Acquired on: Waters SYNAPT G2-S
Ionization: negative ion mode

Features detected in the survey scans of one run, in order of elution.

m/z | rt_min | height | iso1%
291.878 | 0.28 | 2.7e2 | -
439.814 | 0.28 | 1.9e2 | -
224.937 | 0.35 | 1.5e3 | -
686.766 | 0.41 | 3.1e2 | -
680.784 | 0.48 | 2.2e2 | -
582.765 | 0.53 | 2.8e2 | -
308.096 | 0.72 | 5.1e3 | -
101.024 | 0.79 | 5.3e3 | -
311.094 | 0.79 | 4.8e3 | -
113.024 | 0.79 | 3.3e3 | -
119.034 | 0.79 | 3.2e3 | -
333.127 | 0.79 | 3.2e3 | -
149.045 | 0.79 | 3.1e3 | -
143.034 | 0.79 | 2.9e3 | -
289.051 | 0.79 | 2.8e3 | -
131.035 | 0.79 | 2.3e3 | -
148.043 | 0.85 | 5.3e3 | -
122.025 | 0.99 | 4.4e3 | -
234.037 | 0.99 | 1.5e3 | -
258.096 | 0.99 | 5.8e2 | -
252.097 | 1.04 | 3.3e3 | -
571.138 | 1.04 | 2.1e3 | -
293.055 | 1.04 | 1.6e3 | -
111.020 | 1.04 | 1.5e3 | -
133.015 | 1.04 | 9.9e2 | -
299.133 | 1.11 | 2.2e3 | -
138.019 | 1.11 | 2.0e3 | -
242.075 | 1.11 | 1.3e3 | -
185.092 | 1.11 | 1.1e3 | -
227.065 | 1.11 | 9.8e2 | -
188.092 | 1.11 | 9.3e2 | -
378.078 | 1.11 | 9.2e2 | -
137.035 | 1.11 | 8.8e2 | -
362.104 | 1.11 | 8.0e2 | -
257.064 | 1.11 | 7.4e2 | -
414.129 | 1.11 | 5.5e2 | -
278.060 | 1.11 | 5.1e2 | -
285.106 | 1.11 | 5.1e2 | -
200.055 | 1.17 | 3.0e3 | -
173.081 | 1.17 | 1.7e3 | -
